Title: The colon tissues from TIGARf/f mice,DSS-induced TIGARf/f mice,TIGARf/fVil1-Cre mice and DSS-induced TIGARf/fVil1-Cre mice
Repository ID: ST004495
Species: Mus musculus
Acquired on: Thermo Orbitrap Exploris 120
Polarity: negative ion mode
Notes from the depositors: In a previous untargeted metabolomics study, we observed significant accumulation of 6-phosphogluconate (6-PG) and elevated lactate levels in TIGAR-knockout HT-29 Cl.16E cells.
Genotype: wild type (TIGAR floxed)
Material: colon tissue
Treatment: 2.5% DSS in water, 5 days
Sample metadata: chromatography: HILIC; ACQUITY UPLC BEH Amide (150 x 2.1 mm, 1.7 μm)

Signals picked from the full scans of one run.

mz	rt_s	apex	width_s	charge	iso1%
178.9954	77	2.9e5	2	-	-
211.9466	77	1.9e5	9	-	-
523.1897	77	1.5e5	2	-	-
151.9846	77	1.5e5	1	-	-
463.1684	77	1.3e5	2	-	-
225.1108	77	5.9e5	2	-	-
225.9267	77	3.0e5	11	-	-
299.0062	77	2.4e5	9	-	-
217.0617	77	2.3e5	2	-	-
114.0197	77	1.3e5	2	-	-
323.2593	77	8.8e5	2	1	23
223.1704	77	2.9e5	2	-	-
227.0938	77	2.5e5	5	-	-
144.0455	77	1.4e5	2	-	-
405.2622	77	1.3e5	1	-	-
301.2174	78	4.0e5	1	-	-
362.1716	78	3.4e5	1	-	-
267.1238	78	2.1e5	4	-	-
308.1901	78	2.0e5	1	-	-
271.9405	78	1.7e5	11	-	-
253.0507	78	6.5e5	1	1	14
198.9042	78	4.1e5	12	-	-
335.2205	78	2.2e5	1	-	-
469.0289	78	1.4e5	8	-	-
289.1592	78	2.9e5	2	-	-
335.1463	78	2.7e5	2	-	-
262.1483	78	2.5e5	2	-	-
248.0677	78	2.3e5	2	-	-
403.2470	78	1.9e5	3	-	-
417.1481	78	1.8e5	2	-	-
275.0674	78	1.6e5	4	-	-
256.1166	78	1.6e5	1	-	-
381.2619	78	2.7e5	3	1	24
261.0880	78	1.5e5	2	-	-
472.3465	79	6.2e5	2	1	26
345.2431	79	3.7e5	2	-	-
275.2018	79	1.9e5	2	-	-
352.2155	79	1.4e5	2	-	-
189.0669	79	1.1e6	2	1	13
629.5148	79	6.0e5	2	1	40
287.2228	79	5.1e5	3	1	22
307.2279	79	4.6e5	2	1	22
369.2254	79	3.3e5	3	-	-
155.1078	79	2.4e5	2	-	-
151.0514	79	2.2e5	1	-	-
224.1657	79	1.9e5	1	-	-
711.5187	79	1.7e5	1	-	-
689.5361	79	1.6e5	1	1	45
725.5037	79	1.4e5	1	-	-
224.5150	79	1.3e5	1	-	-
446.3308	79	6.0e5	1	1	26
425.2307	79	2.1e5	2	-	-
168.8363	79	1.3e5	6	-	-
735.4951	79	1.3e5	2	-	-
313.2747	79	1.3e5	2	-	-
377.2303	80	1.1e6	2	1	22
275.1434	80	8.4e5	1	1	15
444.3150	80	6.6e5	1	1	28
483.2339	80	4.6e5	1	1	29
404.2049	80	4.6e5	2	1	22
466.2991	80	2.9e5	1	-	-
380.2049	80	2.8e5	1	-	-
733.4814	80	2.7e5	1	1	54
459.2341	80	2.3e5	3	-	-
417.2052	80	2.1e5	2	-	-
471.3323	80	1.8e5	3	-	-
377.1859	80	1.5e5	1	-	-
196.0251	80	1.0e6	1	-	-
96.1677	80	5.9e5	1	-	-
273.1861	80	3.8e5	1	-	-
183.1390	80	3.2e5	2	-	-
170.8332	80	2.0e5	7	-	-
167.1077	80	1.9e5	2	-	-
547.3277	80	1.8e5	2	-	-
229.1962	80	1.8e5	1	-	-
197.8522	80	1.7e5	8	-	-
287.1403	80	1.6e5	38	-	-
709.4809	80	4.8e5	2	1	44
199.0070	80	4.0e5	1	-	-
216.8804	80	3.9e5	10	-	-
241.1444	80	3.1e5	2	-	-
317.2122	80	3.1e5	2	-	-
247.8922	80	2.8e5	11	-	-
218.8764	80	2.4e5	10	-	-
250.1536	80	1.7e5	1	-	-
162.0197	80	1.4e5	1	-	-
418.2991	80	8.4e5	1	1	21
293.2122	80	4.9e5	4	1	21
321.1297	80	3.2e5	2	-	-
315.1127	80	2.8e5	1	-	-
457.2738	80	2.8e5	1	-	-
242.1010	80	2.6e5	2	-	-
255.1004	80	2.6e5	1	-	-
403.1321	80	2.4e5	1	-	-
438.2678	80	2.4e5	1	-	-
379.2468	80	2.3e5	3	-	-
711.4961	80	2.1e5	2	-	-
333.0853	80	2.0e5	1	-	-
222.1111	80	1.7e5	1	-	-
172.8304	80	1.3e5	10	-	-
96.2792	81	7.0e5	2	-	-
416.2835	81	3.1e5	1	-	-
455.2583	81	2.5e5	1	-	-
171.0774	81	1.6e5	1	-	-
399.2170	81	1.6e5	8	-	-
315.1966	81	7.8e5	2	1	21
412.2522	81	4.4e5	1	-	-
432.2211	81	4.0e5	1	-	-
414.2677	81	2.5e5	1	-	-
785.5236	81	1.9e5	2	-	-
926.4753	81	1.5e5	2	-	-
93.5009	81	9.6e5	1	-	-
235.1703	81	8.8e5	1	-	-
923.5060	81	7.0e5	2	1	74
169.1234	81	4.8e5	2	-	-
951.5350	81	3.6e5	2	-	-
685.4812	81	3.4e5	1	1	39
234.0407	81	3.3e5	4	-	-
276.0514	81	3.3e5	3	-	-
963.4787	81	2.8e5	2	1	51
191.1805	81	2.5e5	1	-	-
1029.5087	81	2.4e5	3	1	62
252.1241	81	2.1e5	1	-	-
96.7271	81	1.6e5	2	-	-
761.5234	81	1.4e5	4	-	-
167.1441	81	1.3e5	12	-	-
498.3546	82	7.5e5	4	1	28
176.0353	82	7.1e5	3	-	-
90.9457	82	6.4e5	1	-	-
93.6125	82	4.9e5	2	-	-
96.3916	82	4.8e5	2	-	-
470.3232	82	4.8e5	3	-	-
267.1237	82	4.4e5	2	-	-
950.4711	82	3.7e5	3	1	61
241.1809	82	3.5e5	4	-	-
96.5032	82	2.8e5	2	-	-
165.0306	82	2.8e5	4	-	-
508.1822	82	2.7e5	1	-	-
96.6156	82	2.6e5	2	-	-
227.1653	82	2.6e5	4	-	-
863.4864	82	2.4e5	2	1	68
442.2915	82	2.4e5	3	-	-
566.4427	82	2.1e5	1	-	-
447.1342	82	2.0e5	1	-	-
167.8775	82	1.8e5	15	-	-
260.0565	82	1.7e5	4	-	-
169.8775	82	1.7e5	15	-	-
927.5341	82	1.6e5	3	-	-
903.4806	82	1.6e5	2	-	-
135.8947	82	1.3e5	2	-	-
194.0823	82	1.3e5	9	-	-
134.8947	82	1.0e6	3	-	-
557.4574	82	1.0e6	2	1	48
559.4732	82	8.0e5	2	1	35
281.2122	82	6.6e5	1	-	-
789.5074	82	6.1e5	5	-	-
203.0871	82	5.4e5	2	-	-
765.5072	82	5.0e5	4	-	-
461.3764	82	4.8e5	2	1	28
505.2077	82	4.4e5	3	1	51
93.7250	82	3.8e5	2	-	-
233.1546	82	3.6e5	3	-	-
353.2305	82	3.3e5	2	-	-
965.4271	82	3.1e5	1	1	55
917.4277	82	3.1e5	1	-	-
620.4534	82	2.5e5	1	-	-
317.1395	82	2.4e5	3	-	-
622.4691	82	2.2e5	1	-	-
93.8365	82	2.1e5	2	-	-
514.3493	82	2.0e5	3	-	-
486.3186	82	2.0e5	3	-	-
561.4874	82	1.9e5	2	-	-
337.3113	82	1.6e5	14	-	-
481.1631	82	1.5e5	3	-	-
144.9918	82	1.3e5	1	-	-
90.9458	82	8.9e5	1	-	-
901.5193	82	7.6e5	2	1	42
91.0583	82	7.5e5	2	-	-
235.1375	82	7.2e5	1	-	-
538.4111	82	5.4e5	1	1	40
360.2209	82	4.9e5	1	-	-
91.1698	82	3.7e5	2	-	-
877.5183	82	3.2e5	2	-	-
245.0569	82	3.0e5	7	-	-
119.9761	82	2.9e5	3	-	-
555.4415	82	2.7e5	2	-	-
91.2822	82	2.2e5	2	-	-
181.1598	82	2.1e5	1	-	-
353.1991	82	1.6e5	13	-	-
102.0098	82	1.4e5	14	-	-
159.9391	82	1.4e5	14	-	-
333.2071	82	9.7e5	1	-	-
88.1676	82	7.7e5	2	-	-
213.1495	82	6.9e5	2	-	-
875.5055	82	6.0e5	2	1	55
250.0755	82	5.4e5	1	-	-
225.1108	82	5.0e5	1	-	-
166.0146	82	4.4e5	3	-	-
88.2791	82	3.5e5	2	-	-
88.3916	82	2.7e5	2	-	-
